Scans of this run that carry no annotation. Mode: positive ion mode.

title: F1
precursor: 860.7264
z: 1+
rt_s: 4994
mz_array: [184.0359,185.0530,185.9589,215.0468,257.0324,464.4184,504.3442,542.4285,591.5553,606.0898,625.1793,632.1638,675.6259,800.4418,801.6046,802.3500,816.4575,828.5172,830.6530,842.5823,843.6257,845.3286]
intensity_array: [100,40,7,5,7,6,6,6,7,7,6,6,7,25,8,13,15,13,11,38,36,6]

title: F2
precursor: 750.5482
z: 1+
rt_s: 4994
mz_array: [95.0845,119.0840,124.9978,184.0705,185.0741,186.0749,205.9609,207.9635,222.1329,260.9828,314.8983,315.8969,316.8987,327.7831,350.8409,398.9900,399.9900,400.9913,442.8003,493.4261,600.3525,690.7199]
intensity_array: [2,2,4,100,20,8,3,4,1,1,5,5,12,1,1,8,8,18,2,1,2,2]

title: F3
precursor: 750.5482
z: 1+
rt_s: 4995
mz_array: [183.9717,361.3149,364.2817,387.1976,390.2012,564.4409,591.3702,607.9026,609.8000,677.6702,689.5686,690.3979,691.8724,692.8796,704.5189,705.7034,706.6368,714.2596,715.9590,731.9050,732.5616,733.5529]
intensity_array: [61,12,42,17,51,11,11,9,11,11,12,32,53,62,9,14,9,17,13,15,100,30]

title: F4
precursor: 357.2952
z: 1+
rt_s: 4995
mz_array: [95.0840,106.1208,107.9731,113.0682,115.0373,133.0473,206.9652,207.9581,209.0755,224.9772,269.1299,273.9683,287.0029,296.9170,315.0054,332.9309]
intensity_array: [9,5,5,5,100,7,6,12,10,12,6,9,26,13,13,19]

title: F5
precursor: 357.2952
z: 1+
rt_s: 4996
mz_array: [114.9978,132.9133,185.0420,227.1523,245.1510,247.1263,265.2393,269.0911,270.2102,275.0794,283.2087,297.0972,299.2671,311.1770,312.3029,313.3855,315.2622,319.0475,321.0739,339.1660,340.2635,348.3747]
intensity_array: [21,13,5,13,65,6,13,7,6,5,10,45,5,7,7,5,8,5,8,100,21,12]

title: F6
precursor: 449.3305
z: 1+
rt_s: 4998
mz_array: [97.1003,130.8945,137.1467,137.9986,149.0210,161.9977,179.0241,218.0868,224.9751,254.0513,266.9827,304.9408,346.9087,391.2202]
intensity_array: [20,16,15,43,27,17,65,14,100,15,85,59,18,25]

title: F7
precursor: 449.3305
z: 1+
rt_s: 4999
mz_array: [141.1631,287.1129,289.1007,290.1756,347.2151,361.2307,362.2708,363.1664,388.3003,389.2127,390.4374,391.0887,392.2950,403.2314,405.7556,407.2028,408.2270,413.3838,414.1304,431.2596,432.1614,433.1412]
intensity_array: [17,8,8,12,15,8,10,9,17,82,15,81,13,12,23,15,13,12,7,100,23,8]

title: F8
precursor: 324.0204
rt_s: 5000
mz_array: [97.1038,139.0657,164.1884,176.1604,180.0760,199.0592,235.1676,236.1096,255.2594,262.9809,263.9872,264.9486,265.9770,268.3033,278.2510,279.3280,282.1693,289.1257,296.0256,305.2953,306.2467,307.0826]
intensity_array: [2,2,1,2,2,2,2,2,1,1,100,47,3,2,2,2,3,3,3,8,20,8]

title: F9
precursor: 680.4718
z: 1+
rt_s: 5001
mz_array: [252.1867,325.2577,327.1799,412.4321,552.3719,568.4292,584.2315,595.1561,617.4001,619.1208,620.2803,622.2891,624.5149,634.5211,636.1493,637.0353,637.7258,644.3934,661.7509,662.5046,663.4207,671.7760]
intensity_array: [5,5,5,6,5,14,8,8,9,7,18,20,17,7,9,6,6,7,14,100,66,8]

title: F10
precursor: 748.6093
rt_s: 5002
mz_array: [184.0348,185.0657,186.1188,364.3414,385.3770,510.3224,548.4608,561.5228,563.6590,605.5580,607.6688,663.3256,673.2712,688.5392,689.7479,691.0785,705.4994,706.3218,716.6908,730.5751,731.5892,739.9565]
intensity_array: [100,11,3,8,4,4,3,4,4,3,10,4,3,11,4,5,6,3,3,22,11,3]

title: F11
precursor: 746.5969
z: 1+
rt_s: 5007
mz_array: [183.9807,185.0489,386.1070,463.3941,478.4890,482.3629,505.3289,508.4881,531.4722,547.4232,563.6229,573.3307,605.6210,663.1311,685.8057,686.5752,687.9282,703.6058,711.3483,727.8813,728.9852,729.6454]
intensity_array: [100,3,1,1,1,1,1,1,1,10,2,2,32,1,2,5,1,4,3,3,8,11]

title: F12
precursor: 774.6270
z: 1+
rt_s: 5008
mz_array: [177.1129,183.9826,185.1047,194.9920,519.8820,530.2565,574.7898,578.2592,589.2496,628.4774,633.6022,651.4476,652.1669,667.5399,694.6260,703.2618,714.4972,730.3794,731.6888,738.4812,744.6041,756.6904]
intensity_array: [1,100,4,1,2,1,2,1,2,3,6,2,1,2,1,2,6,2,8,2,2,16]

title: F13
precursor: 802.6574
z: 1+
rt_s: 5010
mz_array: [183.9823,184.9747,186.0937,297.1873,518.2681,523.5218,539.4030,545.3961,687.5281,690.6611,704.5214,717.9038,728.8339,742.3767,743.4932,744.9536,758.7296,759.6635,760.5962,766.3444,784.6271,785.6949]
intensity_array: [100,4,2,3,2,3,2,3,2,2,3,4,2,7,6,3,2,6,4,2,11,3]

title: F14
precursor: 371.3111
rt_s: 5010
mz_array: [95.0845,101.0585,104.9909,106.0849,109.0993,111.0426,116.9664,129.0528,133.0840,135.1160,147.0632,181.0818,192.8936,195.0332,268.2597,268.9473,285.0060,285.9038,328.8939,329.0786,353.3149,355.0687]
intensity_array: [8,35,11,10,5,81,38,59,15,5,8,5,5,100,16,7,31,16,4,5,6,6]

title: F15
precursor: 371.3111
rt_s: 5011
mz_array: [111.0325,128.9901,133.0855,147.0105,227.1262,228.0353,241.1031,259.1394,268.3260,283.2584,289.0099,311.1173,312.0595,313.1253,314.0933,327.3094,329.0399,335.2487,353.2485,354.2317,355.0495,362.3807]
intensity_array: [3,25,1,20,2,1,31,100,2,2,3,10,2,3,4,2,5,1,24,8,48,3]

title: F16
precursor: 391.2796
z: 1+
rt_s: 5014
mz_array: [71.0859,113.0849,148.9406,166.9450,251.0851,261.0955,266.8927,278.0379,279.0831,330.9981,332.9890,345.3069,373.2566,374.1582]
intensity_array: [6,26,84,20,1,21,1,2,100,5,3,1,9,2]

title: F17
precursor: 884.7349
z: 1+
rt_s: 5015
mz_array: [184.0099,223.9639,469.4499,588.0258,627.5507,643.3876,657.5334,698.0518,701.8300,794.5577,799.5615,802.7819,824.7781,825.7804,826.8567,834.7798,841.4548,866.0706,866.9575,867.7120,874.9260,884.7422]
intensity_array: [100,2,2,3,2,2,2,2,5,2,5,2,10,5,4,2,2,4,16,7,2,28]

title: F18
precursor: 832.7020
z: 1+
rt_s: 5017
mz_array: [183.9543,185.0306,355.1165,516.7030,529.4766,534.4396,566.5130,577.0933,691.8735,700.3110,709.0935,712.5233,716.5076,745.2458,771.1770,772.7676,786.5675,796.2123,797.1348,797.7919,814.6770,815.6984]
intensity_array: [100,9,5,2,3,2,2,2,2,3,2,2,2,4,3,2,2,3,2,2,13,2]

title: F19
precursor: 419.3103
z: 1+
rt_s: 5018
mz_array: [95.0843,99.9215,109.0998,123.0778,127.0864,134.8306,135.0784,149.0212,207.9710,222.9728,223.9730,224.9740,258.9423,275.9685,318.9631,360.8332,361.1669]
intensity_array: [6,3,7,5,3,3,21,100,11,7,5,8,4,7,8,52,5]

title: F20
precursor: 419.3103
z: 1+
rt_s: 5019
mz_array: [127.0903,141.1843,149.0376,261.2372,275.1044,289.1754,293.1251,297.2133,303.2198,321.1773,325.3028,359.1799,360.1961,361.1100,363.2666,373.2927,375.4548,377.3667,378.2900,383.3580,401.3409,402.2159]
intensity_array: [44,3,9,2,100,2,26,3,3,2,2,11,4,6,3,3,2,2,4,4,38,12]

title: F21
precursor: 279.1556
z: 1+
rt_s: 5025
mz_array: [95.0843,109.0994,116.9665,121.0998,123.0788,123.1153,135.1144,149.0212,201.0432,205.9713,206.9711,207.9712,218.9048,219.0368,222.9733,223.9745,224.9750,236.9993,237.0443,243.2068,261.1609,261.2159]
intensity_array: [23,13,14,18,15,12,15,100,12,22,26,25,24,57,27,14,12,20,12,14,17,26]

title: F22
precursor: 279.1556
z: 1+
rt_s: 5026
mz_array: [101.0303,145.1922,149.0187,167.1689,177.0380,177.8453,179.2266,197.1519,205.0782,215.1150,218.9211,221.1393,222.1447,223.1407,233.1706,234.0276,235.1497,237.2361,243.1929,251.0883,261.2571,262.2735]
intensity_array: [8,11,17,12,15,7,6,11,100,10,39,46,10,11,16,7,14,18,19,14,88,26]

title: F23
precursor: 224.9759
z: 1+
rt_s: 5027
mz_array: [105.0424,123.1344,140.0187,151.1154,156.1166,163.0290,164.1860,165.1220,167.1404,168.1285,168.9279,179.0413,182.1573,183.1632,183.9746,187.1075,189.2047,195.1398,197.1903,206.1828,207.1435,208.2118]
intensity_array: [15,15,5,9,7,5,14,13,12,8,3,49,11,13,10,3,4,9,7,10,100,42]

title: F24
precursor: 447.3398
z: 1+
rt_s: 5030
mz_array: [99.0875,141.0839,149.0503,195.2330,289.0587,293.2758,305.7001,307.1955,309.2123,357.3454,360.3746,373.2223,387.0720,389.1057,403.2115,405.1859,417.9370,419.2286,428.7699,429.4638,430.2633,431.1306]
intensity_array: [8,65,5,1,100,2,2,30,2,1,1,1,3,5,1,3,3,1,2,13,3,1]

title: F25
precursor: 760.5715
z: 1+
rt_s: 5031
mz_array: [183.9596,184.9282,281.0262,355.1066,364.2358,430.1725,431.0898,503.1280,504.1721,505.1504,547.3797,619.5160,675.0621,700.2175,701.0929,702.2596,703.1902,716.1444,717.4510,725.2175,742.6135,743.6212]
intensity_array: [100,2,4,2,2,2,2,3,2,7,7,2,2,5,3,7,3,3,2,2,15,8]

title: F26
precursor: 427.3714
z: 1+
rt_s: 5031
mz_array: [101.0584,109.0995,111.0426,115.0366,121.0989,129.0529,139.1104,147.0626,185.1152,203.1247,207.9686,234.1077,237.1050,269.2073,295.1468,300.9507,308.9206,312.9172,324.3182,353.1888,389.0222,409.2586]
intensity_array: [49,4,100,3,3,64,3,5,9,5,3,4,3,5,4,7,4,5,3,4,2,2]

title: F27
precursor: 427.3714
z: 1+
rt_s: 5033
mz_array: [111.0433,129.0183,141.1373,185.0661,203.1201,255.1977,269.1480,287.1555,297.2388,315.2832,339.2470,353.2075,367.0529,368.4178,369.2606,370.0385,371.2805,384.1989,385.2254,409.3159,410.2074,418.1816]
intensity_array: [5,14,2,5,2,1,100,29,3,12,1,1,11,2,4,1,1,1,2,16,6,2]

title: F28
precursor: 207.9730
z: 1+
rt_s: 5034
mz_array: [56.0143,122.1567,124.0967,127.1602,139.1353,148.1662,151.0681,161.9866,163.0167,164.0188,165.0197,166.0707,179.1004,180.2302,191.0377,206.0862]
intensity_array: [5,25,11,7,12,19,43,6,17,13,12,23,22,21,100,11]

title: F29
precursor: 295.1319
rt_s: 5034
mz_array: [95.0842,109.1000,116.9672,123.0785,123.1152,135.1143,137.0942,137.9982,149.1301,179.0243,180.9130,197.0329,207.0965,222.9752,224.9758,225.0374,237.0175,251.9852,277.1321,277.1572,277.2082,277.2423]
intensity_array: [29,46,15,28,18,17,20,51,20,100,16,15,29,25,34,19,28,28,17,25,46,18]

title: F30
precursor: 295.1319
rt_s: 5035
mz_array: [122.9816,137.1688,163.1528,165.0783,177.1547,179.0251,181.1920,189.0898,193.0416,207.1699,221.2764,225.2379,235.1639,236.9988,238.2327,249.1516,251.2235,253.1195,259.1815,267.1801,277.1588,278.1645]
intensity_array: [4,7,3,3,3,19,5,8,3,4,4,4,23,26,8,11,6,10,14,8,100,11]

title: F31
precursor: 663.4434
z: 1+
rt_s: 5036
mz_array: [439.1967,495.2590,551.3203,607.3818,663.4506]
intensity_array: [13,100,73,21,2]

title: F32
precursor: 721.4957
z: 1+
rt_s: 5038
mz_array: [183.9932,185.0371,459.2198,516.9614,533.3684,537.4865,559.3162,595.5684,633.6104,636.0398,644.5969,658.2341,660.8870,661.6874,663.2614,677.5779,679.1816,684.0109,686.2010,691.4485,703.3120,704.3926]
intensity_array: [100,12,4,5,6,5,4,5,4,12,5,3,8,11,7,6,10,4,5,4,52,16]

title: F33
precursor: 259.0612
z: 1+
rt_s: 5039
mz_array: [89.9664,156.9445,174.0543,175.1130,182.0021,185.1238,187.1278,189.0317,199.1197,199.8501,212.2166,213.1218,217.0847,217.9640,221.1257,223.0450,227.2177,230.2516,231.2113,240.1681,241.2306,242.1281]
intensity_array: [7,15,12,7,10,21,6,7,56,21,7,20,50,11,6,16,11,16,7,36,100,65]

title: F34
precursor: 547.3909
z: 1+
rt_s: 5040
mz_array: [192.9759,295.2484,305.0796,323.1571,361.1829,417.1826,435.3018,463.3373,471.3062,487.1494,488.1388,489.3449,490.4875,503.4023,505.4270,511.4379,512.3679,524.8140,529.4075,530.3527,538.0981,538.9341]
intensity_array: [2,2,100,21,3,6,65,2,2,14,4,8,3,4,3,2,2,2,25,47,2,2]

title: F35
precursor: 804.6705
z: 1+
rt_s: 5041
mz_array: [183.9557,185.0266,353.1401,517.4067,553.4507,580.3206,587.6381,591.5726,616.7225,619.5125,663.5575,672.5929,742.8163,744.1906,745.4487,746.5074,752.1986,760.3536,768.3676,782.7566,786.4930,787.7650]
intensity_array: [100,7,4,4,4,3,3,15,5,4,7,5,4,12,11,8,6,6,7,5,32,23]

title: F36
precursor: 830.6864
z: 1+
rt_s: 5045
mz_array: [184.0057,186.0443,283.1637,480.3652,498.4931,574.8748,592.6370,640.7507,724.6562,770.3516,771.8904,784.4266,794.1531,812.8392,813.5258,815.1006]
intensity_array: [100,1,2,1,1,3,2,1,1,5,1,2,1,6,2,1]

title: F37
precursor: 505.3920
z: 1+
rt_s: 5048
mz_array: [407.3423,417.4112,419.6505,426.8402,431.2045,445.2841,446.1167,447.1988,448.4092,459.9545,461.0921,462.2487,463.0914,469.3477,470.2959,475.5562,476.4299,487.3972,488.2972,489.1725,496.7184,497.7681]
intensity_array: [6,9,6,8,10,34,12,36,9,7,9,7,7,9,7,8,7,100,39,9,22,6]

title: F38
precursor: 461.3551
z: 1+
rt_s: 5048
mz_array: [95.0841,97.0999,105.9464,107.9331,109.0996,135.1148,137.9987,149.0212,149.8638,161.9967,179.0240,197.0351,207.9698,222.9731,223.9749,224.9759,285.2177,336.0751,379.9515,406.0466,457.1690,459.1816]
intensity_array: [8,6,4,4,10,6,11,45,4,7,24,5,8,100,37,19,4,4,4,4,5,20]

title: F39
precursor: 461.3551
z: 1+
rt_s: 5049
mz_array: [99.0370,141.0815,155.1410,289.1220,303.1640,307.2432,321.2228,373.3102,375.4235,387.2125,401.1467,402.3307,403.1895,405.2242,415.1970,417.3527,419.2260,443.3327,444.3330,452.1276,452.7623,459.1186]
intensity_array: [21,11,24,36,33,8,12,9,8,13,68,13,93,12,10,12,13,100,39,9,21,8]

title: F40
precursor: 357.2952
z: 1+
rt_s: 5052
mz_array: [111.1426,115.0374,116.9659,117.0724,137.9613,172.0762,207.9727,212.9020,224.9744,255.0636,263.0135,266.9972,277.8343,287.0022,296.9160,314.9205,315.0055,317.0058,332.9345,339.2277,350.9468]
intensity_array: [6,100,8,7,7,6,12,9,14,6,7,9,6,31,13,13,16,8,11,8,9]

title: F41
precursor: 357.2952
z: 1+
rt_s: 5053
mz_array: [99.1289,113.0921,114.9823,123.1336,133.0615,153.0135,225.1017,226.9746,240.9630,245.1254,269.2498,283.3110,285.1589,297.1151,299.2950,311.1864,313.0910,315.2338,325.1550,339.2266,340.2647,348.0412]
intensity_array: [5,5,22,4,15,5,4,21,5,84,10,19,5,47,9,10,10,15,5,100,17,12]

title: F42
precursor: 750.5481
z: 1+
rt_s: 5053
mz_array: [123.1571,124.9978,184.0707,185.0742,186.0750,314.8993,315.8978,316.8992,361.2697,387.2855,398.9884,399.2864,399.9913,400.9911,454.9763,505.3981,592.0198,648.9244,690.5347]
intensity_array: [1,2,100,20,6,2,2,3,2,4,10,1,10,27,1,1,1,1,1]

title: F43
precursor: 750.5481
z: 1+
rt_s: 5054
mz_array: [183.9955,185.0208,361.3866,364.3066,365.2874,387.4096,390.3588,652.8193,663.6144,664.8641,689.9071,690.6411,692.0884,692.9847,707.4655,713.1060,714.9111,731.6912,732.5748,733.6318,741.3807,750.5385]
intensity_array: [41,14,13,44,14,24,52,10,12,12,10,19,67,24,10,11,23,31,100,22,13,85]

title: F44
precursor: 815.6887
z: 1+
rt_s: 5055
mz_array: [184.0896,421.4381,489.2010,490.4972,537.6932,559.5981,572.3688,573.5283,587.6672,627.5137,639.4539,645.5695,695.8196,753.1787,755.6342,756.8784,759.9983,767.6761,783.7615,790.3168,797.7197,798.5297]
intensity_array: [100,12,7,8,8,30,19,9,11,11,15,8,10,7,22,42,7,9,24,15,85,20]

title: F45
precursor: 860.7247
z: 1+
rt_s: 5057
mz_array: [184.0464,185.0378,186.0596,576.2021,589.2670,596.5306,604.1831,675.6519,677.6274,731.6152,778.2920,800.6565,801.8042,802.9220,815.9581,818.8777,824.6383,825.7061,833.6600,842.5776,843.5510,851.8275]
intensity_array: [100,31,10,7,7,8,11,10,13,7,7,15,33,26,8,7,7,11,9,39,32,8]

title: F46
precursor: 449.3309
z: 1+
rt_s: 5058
mz_array: [137.9983,149.0200,161.9973,179.0247,189.1726,205.9589,208.1957,221.1942,224.9765,256.0208,264.9811,266.0015,266.9812,281.0674,304.9405,365.6609,416.6776,419.8158,434.4241]
intensity_array: [42,39,24,77,21,25,22,26,93,21,39,50,100,24,58,21,22,22,19]

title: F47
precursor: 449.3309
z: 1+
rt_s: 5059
mz_array: [142.1242,179.0150,219.8211,263.1108,290.1282,291.2396,307.3026,308.2920,317.2493,319.2227,353.4130,367.3390,389.1869,390.7359,391.3761,393.1907,406.0529,407.0924,407.8264,413.1767,431.2825,432.3540]
intensity_array: [7,14,8,6,7,14,5,5,11,7,7,6,44,20,27,10,8,14,7,8,100,22]

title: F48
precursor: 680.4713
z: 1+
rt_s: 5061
mz_array: [294.2802,332.2843,408.5012,450.3736,505.4759,564.3279,595.0223,595.9962,617.2784,618.7932,620.3826,621.0819,622.0219,623.4084,624.4092,636.2485,639.0326,644.2866,662.2831,663.3803,664.1760,671.5840]
intensity_array: [14,7,9,7,11,10,8,9,9,8,29,7,11,7,67,7,6,20,48,100,7,18]

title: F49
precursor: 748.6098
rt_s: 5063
mz_array: [183.9713,185.0113,186.0824,364.2720,385.2869,549.4977,563.5319,605.5125,607.6614,663.5594,664.4967,688.1895,688.9867,690.3893,691.0476,704.1147,705.5898,712.8939,730.4749,731.4226,732.3132,739.7457]
intensity_array: [100,7,3,16,6,3,6,4,7,4,3,16,7,9,6,3,4,6,29,19,3,5]

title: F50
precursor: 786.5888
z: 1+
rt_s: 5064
mz_array: [184.0655,235.1600,474.5717,504.3946,523.1650,551.4544,558.4868,580.3395,592.8470,653.4315,678.3002,698.4584,701.3792,723.1024,726.4702,727.5491,728.4762,741.6669,750.8420,752.6005,768.6627,769.6083]
intensity_array: [100,4,4,15,6,4,4,5,4,5,7,6,4,7,10,29,9,7,16,10,44,14]

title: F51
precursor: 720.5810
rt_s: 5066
mz_array: [184.0247,185.0778,463.5399,476.5242,481.3241,482.7088,552.5684,579.4304,580.5271,635.3956,648.8397,657.3689,660.3650,661.3788,662.4956,676.4078,684.2142,685.5059,688.9808,690.9342,702.5530,703.4701]
intensity_array: [100,4,6,3,3,5,3,5,4,5,4,3,11,4,3,3,3,4,4,4,25,15]

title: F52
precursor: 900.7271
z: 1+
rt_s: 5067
mz_array: [184.0625,492.5949,493.5033,504.4332,575.6052,601.6218,603.6973,621.6273,715.6516,742.3938,749.4965,812.8982,815.9431,824.8514,827.5493,841.7959,856.5242,862.2467,871.2690,882.5945,883.8442,891.1296]
intensity_array: [98,9,15,11,11,43,34,15,12,14,14,21,11,9,12,88,13,22,14,47,100,14]

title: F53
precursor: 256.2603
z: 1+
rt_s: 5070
mz_array: [112.1323,123.0856,156.1811,164.1808,168.0402,172.1152,192.1090,193.1977,194.1917,196.1646,197.1784,198.1320,203.1070,210.1390,211.1356,213.0281,214.1235,220.2100,224.1914,228.1834,238.1287,239.1258]
intensity_array: [4,5,9,5,6,5,5,4,10,26,5,11,5,11,8,7,21,24,4,8,100,57]

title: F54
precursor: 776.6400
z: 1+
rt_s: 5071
mz_array: [184.0097,185.0770,385.2741,394.2628,436.4476,511.6252,531.4799,552.4286,588.1760,591.4193,607.4672,623.4511,635.5632,688.5530,702.4390,716.7175,718.4373,733.7557,755.9619,758.9086,759.8173,767.4901]
intensity_array: [100,14,7,6,7,7,8,12,9,24,6,7,6,9,9,14,14,19,9,49,11,7]

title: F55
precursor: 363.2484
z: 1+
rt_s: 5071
mz_array: [95.0842,123.0784,133.0839,139.9955,149.0210,181.0204,220.9444,222.9728,223.9772,224.9756,242.9411,251.0436,262.9906,264.9957,266.9720,266.9981,302.9736,303.9471,305.0367,307.1044,320.9622,345.2210]
intensity_array: [7,6,11,6,56,8,34,18,9,12,86,16,48,17,7,60,17,5,100,19,8,8]

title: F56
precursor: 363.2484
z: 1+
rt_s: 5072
mz_array: [99.1157,149.0345,177.1841,195.1631,247.0802,251.2244,265.1834,283.1252,301.2368,302.9290,304.0645,305.0758,307.1854,317.2656,319.2612,320.2605,320.9940,322.1540,327.2446,335.2533,345.2556,346.2841]
intensity_array: [29,21,3,9,100,3,18,5,3,50,9,33,5,5,6,5,5,3,5,3,46,17]

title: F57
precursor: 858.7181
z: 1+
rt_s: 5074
mz_array: [183.9620,185.0317,589.4027,594.4467,602.4916,675.6138,717.7177,798.8157,799.4197,800.0637,801.1429,815.3864,839.9287,840.8367,841.6665]
intensity_array: [100,3,2,3,1,1,1,2,2,1,1,4,3,4,9]

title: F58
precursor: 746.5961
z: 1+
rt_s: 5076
mz_array: [184.0080,184.8953,508.5331,509.3061,547.3979,604.6749,605.6290,606.8733,661.3542,671.5000,672.6067,686.0288,686.8289,688.0647,688.8168,703.5477,704.5869,710.5581,711.7167,727.8672,728.7443,729.6359]
intensity_array: [100,1,1,1,14,1,27,2,3,2,1,3,2,3,1,3,2,2,2,8,10,9]

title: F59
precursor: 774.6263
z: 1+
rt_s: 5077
mz_array: [183.9672,185.1636,384.0379,414.3280,504.3488,518.2798,546.5981,547.4937,551.5921,574.4006,634.4513,644.4161,659.7808,710.8462,714.4309,715.4850,730.7267,731.7023,733.3048,745.6298,756.5862,757.6531]
intensity_array: [100,3,2,2,2,4,3,2,2,2,3,2,3,3,4,4,2,7,3,3,4,7]

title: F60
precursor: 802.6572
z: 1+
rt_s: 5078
mz_array: [184.0211,184.7958,186.0000,524.3594,529.5623,537.6255,546.4414,557.7034,560.6688,574.4546,600.6844,610.3636,622.9449,680.8202,717.5492,720.2520,739.6562,750.7147,759.6912,773.7440,784.5756,785.8016]
intensity_array: [100,4,3,2,2,4,3,2,2,5,2,2,3,2,3,3,2,4,9,2,18,10]

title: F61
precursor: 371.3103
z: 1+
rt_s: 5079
mz_array: [101.0582,104.9907,106.0849,109.1001,111.0424,116.9664,129.0527,133.0838,147.0628,192.8952,195.0331,207.9640,224.9777,266.9977,268.2601,268.9475,285.0054,285.9016,291.0096,310.9917,329.0804,355.0639]
intensity_array: [32,13,10,4,77,28,58,16,12,5,100,4,4,8,12,6,25,14,4,4,5,8]

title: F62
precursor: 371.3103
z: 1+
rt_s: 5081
mz_array: [111.1381,128.9718,147.0860,177.1545,227.2459,227.9967,241.2378,259.1546,286.1490,288.9832,311.0656,313.2133,314.1195,325.3375,327.2029,329.0553,335.1575,353.2492,354.2123,355.0631,362.2472,362.9232]
intensity_array: [2,19,22,2,3,2,32,100,2,5,10,3,4,2,2,6,5,21,11,48,5,1]

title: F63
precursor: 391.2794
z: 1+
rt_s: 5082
mz_array: [113.1496,148.9854,167.0057,251.0389,259.7421,261.1065,277.3190,279.1144,331.1894,333.1720,348.1685,355.3961,363.2479,373.3173,374.2237]
intensity_array: [29,82,23,1,1,27,2,100,2,2,1,1,1,10,2]

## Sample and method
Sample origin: Homo sapiens
Instrument: LTQ Orbitrap Velos
Time: 0 h
Treatment: mock infection
Method: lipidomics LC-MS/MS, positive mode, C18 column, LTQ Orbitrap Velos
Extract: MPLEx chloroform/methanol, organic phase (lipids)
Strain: Calu-3
Material: cultured lung cells, lipid extract
Study: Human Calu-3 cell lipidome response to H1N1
